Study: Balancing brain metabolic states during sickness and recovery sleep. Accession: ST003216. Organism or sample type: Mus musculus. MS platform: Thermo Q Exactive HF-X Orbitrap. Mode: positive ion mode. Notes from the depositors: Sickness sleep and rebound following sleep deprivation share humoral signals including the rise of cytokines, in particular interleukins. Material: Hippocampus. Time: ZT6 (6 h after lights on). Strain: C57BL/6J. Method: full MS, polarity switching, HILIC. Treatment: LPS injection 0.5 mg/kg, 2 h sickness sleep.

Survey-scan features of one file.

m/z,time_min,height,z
176.9519,13.66,7.1e5,-
130.0498,13.70,3.1e6,-
592.8334,13.70,2.9e6,-
130.5895,13.70,4.6e5,-
260.1714,13.70,3.5e5,-
609.8600,13.70,3.4e5,-
114.0661,13.72,5.3e6,-
433.8961,13.72,2.4e6,-
128.1069,13.72,1.9e6,-
768.7972,13.72,1.1e6,-
274.9589,13.72,1.1e6,-
944.7609,13.72,4.9e5,-
193.9926,13.72,3.8e5,-
124.0968,13.74,2.3e6,-
176.9667,13.74,9.4e5,-
417.8648,13.78,1.2e6,-
176.9897,13.78,7.1e5,-
593.8281,13.78,4.1e5,-
434.8914,13.78,4.1e5,-
194.0844,13.83,3.8e6,-
160.0756,13.83,1.8e6,1
848.7633,13.83,9.7e5,-
513.8625,13.85,3.2e6,-
98.9841,13.85,1.5e6,-
354.9252,13.85,1.3e6,-
689.8260,13.85,8.8e5,-
672.7994,13.85,6.3e5,-
496.8360,13.85,3.8e5,-
104.0705,13.89,4.9e6,-
130.0498,13.89,3.3e6,-
177.1020,13.89,5.9e5,-
212.0984,13.94,9.6e5,-
194.0008,13.94,8.1e5,-
176.9909,13.94,5.8e5,-
184.1302,13.94,4.6e5,-
130.0974,13.94,3.8e5,-
176.9522,13.96,6.9e5,-
176.1160,13.96,4.4e5,-
184.1238,13.98,1.0e6,-
352.9244,14.00,4.5e5,-
352.9473,14.00,4.2e5,-
212.0892,14.00,4.0e5,-
176.9756,14.02,9.3e5,-
212.1014,14.02,3.9e5,-
194.0034,14.02,3.4e5,-
176.9782,14.04,3.0e5,-
124.0868,14.07,1.5e6,-
86.0599,14.07,1.4e6,-
189.1344,14.07,3.5e5,-
176.9665,14.09,8.1e5,-
176.9895,14.09,6.8e5,-
118.0861,14.13,6.5e6,-
176.9673,14.13,6.8e5,-
212.0891,14.13,3.8e5,-
176.9526,14.15,6.7e5,-
212.0694,14.17,2.9e5,-
194.0843,14.19,3.9e6,-
122.0811,14.19,2.8e6,-
104.0705,14.21,5.1e6,-
176.9901,14.24,7.7e5,-
212.1193,14.24,3.4e5,-
194.0191,14.24,3.0e5,-
98.9841,14.28,1.4e6,-
904.7695,14.28,7.8e5,-
176.9767,14.28,5.2e5,-
158.9606,14.30,3.4e6,-
130.0498,14.30,2.8e6,-
176.9522,14.30,6.6e5,-
193.9923,14.30,3.2e5,-
173.0808,14.32,9.5e5,-
352.9221,14.32,4.6e5,-
212.0891,14.32,4.0e5,-
124.0869,14.34,1.7e6,-
171.1127,14.36,2.6e6,-
114.0662,14.39,4.8e6,-
124.0968,14.39,2.5e6,-
176.9738,14.39,2.0e6,-
212.0983,14.39,1.2e6,-
104.0705,14.41,5.4e6,-
176.9904,14.41,5.2e5,-
902.7947,14.41,3.8e5,-
193.9927,14.43,3.0e5,-
130.0498,14.45,2.9e6,-
86.0600,14.45,1.4e6,-
176.9666,14.45,7.3e5,-
212.0699,14.45,3.1e5,-
194.0844,14.47,4.2e6,-
124.0869,14.47,1.4e6,-
352.9227,14.51,4.4e5,-
212.0901,14.51,3.6e5,-
193.9934,14.51,3.3e5,-
176.9527,14.54,6.8e5,-
114.0661,14.58,5.5e6,-
352.9476,14.58,4.2e5,-
212.1007,14.58,4.1e5,-
194.0027,14.58,3.3e5,-
135.1015,14.60,3.0e6,-
124.0869,14.60,1.3e6,-
198.9530,14.62,4.1e6,-
158.9606,14.62,3.2e6,-
130.0498,14.62,3.1e6,-
552.8442,14.62,2.0e6,-
176.9896,14.62,7.5e5,-
212.1192,14.62,3.2e5,-
352.9868,14.62,3.1e5,-
98.9841,14.64,1.4e6,-
212.0990,14.64,6.9e5,-
194.0013,14.64,5.8e5,-
135.1014,14.73,3.1e6,-
122.0811,14.73,2.9e6,-
176.9903,14.73,6.9e5,-
198.9530,14.77,4.1e6,-
194.0844,14.77,3.8e6,-
212.0890,14.77,4.1e5,-
136.0617,14.79,2.6e6,-
176.9522,14.79,7.1e5,-
352.8805,14.79,3.1e5,-
171.1126,14.81,2.8e6,-
217.9975,14.82,5.3e6,-
104.0705,14.82,5.3e6,-
194.0843,14.82,4.2e6,-
124.0868,14.82,1.5e6,-
98.9840,14.84,1.2e6,-
176.9907,14.84,6.2e5,-
176.9665,14.90,9.9e5,-
352.9229,14.90,5.2e5,-
193.9925,14.90,3.7e5,-
217.9975,14.92,5.5e6,-
128.1069,14.92,1.6e6,-
122.0810,14.94,2.9e6,-
124.0967,14.94,2.1e6,-
86.0599,14.94,1.3e6,-
98.9840,14.96,1.3e6,-
171.1126,14.97,2.5e6,-
176.9668,14.99,7.2e5,-
212.0889,14.99,4.0e5,-
352.9220,15.01,4.4e5,-
411.9172,15.01,4.1e5,-
176.9899,15.05,6.7e5,-
728.8061,15.07,8.7e5,-
394.8908,15.09,8.2e5,-
86.0599,15.11,1.3e6,-
212.0899,15.11,3.8e5,-
212.1002,15.12,3.7e5,-
217.9976,15.22,4.7e6,-
352.9473,15.22,3.7e5,-
98.9841,15.24,1.2e6,-
114.0661,15.26,5.0e6,-
124.0967,15.26,2.2e6,-
130.0498,15.27,3.0e6,-
122.0811,15.27,2.8e6,-
132.1018,15.27,2.3e6,-
254.9481,15.27,4.9e5,-
171.1126,15.29,2.5e6,-
198.9530,15.31,4.4e6,-
135.1014,15.33,2.9e6,-
136.0617,15.35,2.5e6,-
176.9665,15.35,8.7e5,-
217.9976,15.41,4.9e6,-
194.0844,15.41,4.4e6,-
236.9376,15.46,3.4e5,-
176.9665,15.50,6.8e5,-
98.9841,15.52,1.2e6,-
118.0862,15.54,6.0e6,-
176.9890,15.54,4.6e5,-
352.9478,15.54,3.9e5,-
194.0030,15.54,3.0e5,-
212.1009,15.56,3.9e5,-
212.1192,15.56,3.3e5,-
176.9901,15.57,6.3e5,-
212.0891,15.57,3.9e5,-
193.9929,15.57,3.0e5,-
176.9527,15.59,5.5e5,-
352.9245,15.59,3.8e5,-
214.9269,15.61,4.4e5,-
176.9667,15.63,6.0e5,-
212.0898,15.63,3.7e5,-
114.0661,15.65,5.0e6,-
104.0705,15.65,4.8e6,-
194.0844,15.67,4.2e6,-
217.9976,15.67,4.1e6,-
902.8090,15.67,4.2e5,-
212.1210,15.67,2.9e5,-
550.8803,15.69,4.0e6,1
726.8451,15.69,1.3e6,-
574.8258,15.69,4.9e5,-
396.8862,15.69,2.9e5,-
104.0705,15.71,4.6e6,-
572.8622,15.71,3.8e6,-
748.8263,15.71,1.4e6,-
212.0984,15.71,6.2e5,-
194.0008,15.71,4.9e5,-
924.7907,15.71,4.7e5,-
946.7721,15.71,4.3e5,-
212.1020,15.71,3.1e5,-
396.8985,15.72,6.2e6,1
594.8441,15.72,2.4e6,-
770.8083,15.72,1.0e6,-
438.8545,15.72,3.1e5,-
968.7530,15.72,2.8e5,-
418.8803,15.74,4.8e6,-
128.9533,15.74,4.5e6,-
616.8261,15.74,2.1e6,-
792.7901,15.74,9.6e5,-
814.7722,15.74,6.9e5,-
99.0804,15.74,5.9e5,-
440.8623,15.76,3.7e6,-
130.0497,15.76,3.0e6,-
638.8079,15.76,1.6e6,-
660.7897,15.76,1.4e6,-
836.7537,15.76,6.1e5,-
858.7354,15.76,5.7e5,-
462.8442,15.78,3.1e6,-
484.8262,15.78,1.4e6,-
682.7719,15.78,1.3e6,-
546.8265,15.78,9.3e5,-
506.8081,15.78,6.4e5,-
568.8083,15.78,5.0e5,-
766.7543,15.78,4.9e5,-
704.7536,15.78,4.5e5,-
630.8087,15.78,3.6e5,-
788.7362,15.78,3.2e5,-
714.7904,15.78,3.0e5,-
590.7905,15.80,5.6e5,-
516.8453,15.80,4.1e5,-
696.7544,15.80,4.0e5,-
736.7729,15.80,3.8e5,-
432.8630,15.80,3.6e5,-
674.7727,15.80,2.9e5,-
612.7724,15.80,2.9e5,-
432.8371,15.82,1.1e6,-
124.0869,15.82,1.1e6,-
116.0817,15.82,8.1e5,-
560.8091,15.82,6.4e5,-
684.8096,15.82,5.2e5,-
538.8273,15.82,4.7e5,-
476.8268,15.82,3.7e5,-
600.8274,15.82,2.9e5,-
706.7913,15.82,2.9e5,-
666.7732,15.84,5.9e5,-
582.7910,15.84,4.0e5,-
647.8371,15.84,3.4e5,-
790.7740,15.84,2.9e5,-
662.8280,15.84,2.8e5,-
261.9612,15.86,9.3e5,-
644.7913,15.86,4.3e5,-
700.8188,15.86,3.2e5,-
711.8104,15.86,3.1e5,-
128.9639,15.87,6.4e5,-
538.8012,15.87,3.7e5,-
105.0422,15.89,3.4e6,-
234.0768,15.89,2.9e6,-
135.1014,15.89,2.8e6,-
578.8454,15.89,4.7e5,-
283.9432,15.89,3.4e5,-
688.7551,15.89,3.2e5,-
202.9243,15.91,4.2e5,-
742.8100,15.91,3.3e5,-
753.8007,15.91,3.2e5,-
594.8015,15.91,3.2e5,-
419.8451,15.91,3.0e5,-
239.0887,15.91,2.9e5,-
106.9714,15.93,4.9e6,-
643.8375,15.93,5.8e5,-
928.7568,15.93,3.7e5,-
875.7755,15.93,3.4e5,-
472.8271,15.93,3.3e5,-
687.8008,15.93,2.9e5,-
435.8547,15.95,9.4e5,-
705.8377,15.95,9.1e5,-
466.8418,15.95,8.6e5,-
541.8189,15.95,7.6e5,-
685.8284,15.95,7.1e5,-
168.9414,15.95,6.9e5,-
212.0326,15.95,6.4e5,-
780.8022,15.95,4.5e5,-
707.8103,15.95,4.4e5,-
477.8460,15.95,3.8e5,-
831.8106,15.95,3.7e5,-
622.8091,15.95,3.3e5,-
656.8011,15.95,3.3e5,-
604.7728,15.95,3.2e5,-
968.7752,15.95,3.1e5,-
65.0191,15.95,3.0e5,-
128.9411,15.97,3.8e6,-
128.9503,15.97,3.2e6,-
530.8278,15.97,2.2e6,-
716.8286,15.97,1.9e6,1
636.7919,15.97,1.6e6,1
592.8279,15.97,1.6e6,-
579.8644,15.97,1.0e6,-
590.8553,15.97,9.8e5,-
517.8646,15.97,8.8e5,-
720.7739,15.97,8.3e5,-
822.7921,15.97,8.0e5,-
758.8195,15.97,7.4e5,-
698.7663,15.97,7.3e5,-
360.8776,15.97,6.7e5,-
906.7751,15.97,6.4e5,-
612.8374,15.97,6.0e5,-
234.8879,15.97,5.9e5,-
842.8019,15.97,5.8e5,-
466.8547,15.97,5.6e5,-
782.7742,15.97,5.5e5,-
326.8987,15.97,4.9e5,-
128.9264,15.97,4.7e5,-
168.9645,15.97,4.3e5,-
948.7667,15.97,4.0e5,-
455.8637,15.97,4.0e5,-
550.8371,15.97,3.6e5,-
791.7922,15.97,3.4e5,-
742.7563,15.97,3.0e5,-
105.0422,15.99,6.4e6,1
106.9714,15.99,5.8e6,-
252.9279,15.99,4.6e6,-
286.8805,15.99,4.6e6,-
424.8636,15.99,4.4e6,1
402.8818,15.99,4.2e6,1
592.8022,15.99,3.0e6,-
326.8729,15.99,2.8e6,-
392.8445,15.99,2.4e6,-
358.8919,15.99,1.8e6,-
314.9022,15.99,1.7e6,-
800.8109,15.99,1.1e6,-
884.7932,15.99,9.6e5,-
499.8276,15.99,8.1e5,-
157.0834,15.99,7.9e5,-
147.9980,15.99,7.8e5,-
559.8550,15.99,7.5e5,-
727.8193,15.99,6.7e5,-
370.8627,15.99,6.2e5,-
760.7924,15.99,6.0e5,-
169.9798,15.99,5.9e5,-
769.8103,15.99,5.8e5,-
354.8946,15.99,5.4e5,-
68.7268,15.99,5.4e5,-
420.8661,15.99,4.8e5,-
853.7930,15.99,4.6e5,-
561.8276,15.99,4.5e5,-
104.0082,15.99,4.4e5,-
282.9091,15.99,3.6e5,-
230.9461,15.99,3.2e5,-
85.2197,15.99,3.1e5,-
813.7740,15.99,3.1e5,-
212.9356,16.01,5.9e6,-
526.8825,16.01,5.3e6,1
610.8645,16.01,2.2e6,-
508.8459,16.01,1.9e6,-
738.8105,16.01,1.4e6,-
694.8467,16.01,1.4e6,-
393.8636,16.01,1.2e6,-
698.7919,16.01,1.2e6,-
674.8376,16.01,9.3e5,-
68.7262,16.01,6.4e5,-
398.8845,16.01,5.2e5,-
718.8012,16.01,5.1e5,-
528.8553,16.01,5.1e5,-
498.8085,16.01,5.1e5,-
804.7562,16.01,5.0e5,-
764.7379,16.01,4.9e5,-
747.8287,16.01,4.9e5,-
85.2189,16.01,4.2e5,-
129.3801,16.01,4.2e5,-
634.8189,16.01,4.1e5,-
605.7918,16.01,4.0e5,-
239.1613,16.01,3.5e5,-
603.8193,16.01,3.4e5,-
658.8279,16.01,3.3e5,-
667.7917,16.01,3.3e5,-
833.7836,16.01,3.2e5,-
486.8639,16.02,3.4e6,-
464.8822,16.02,2.7e6,-
548.8644,16.02,2.5e6,1
632.8464,16.02,2.4e6,-
442.9001,16.02,2.4e6,-
570.8462,16.02,2.4e6,1
658.7738,16.02,2.2e6,-
654.8283,16.02,2.0e6,-
614.8099,16.02,1.6e6,-
663.8463,16.02,1.4e6,-
621.8553,16.02,1.2e6,-
676.8102,16.02,1.2e6,-
601.8464,16.02,1.0e6,-
410.8810,16.02,8.7e5,-
348.8807,16.02,7.5e5,-
494.8632,16.02,6.8e5,-
778.8290,16.02,6.7e5,-
811.8015,16.02,6.1e5,-
665.8191,16.02,6.0e5,-
506.8732,16.02,6.0e5,-
497.8549,16.02,5.8e5,-
537.8732,16.02,5.5e5,-
539.8461,16.02,5.4e5,-
413.8597,16.02,5.3e5,-
696.8190,16.02,5.2e5,-
926.7843,16.02,4.5e5,-
625.7874,16.02,4.2e5,-
844.7741,16.02,4.1e5,-
864.7836,16.02,4.0e5,-
895.7836,16.02,3.4e5,-
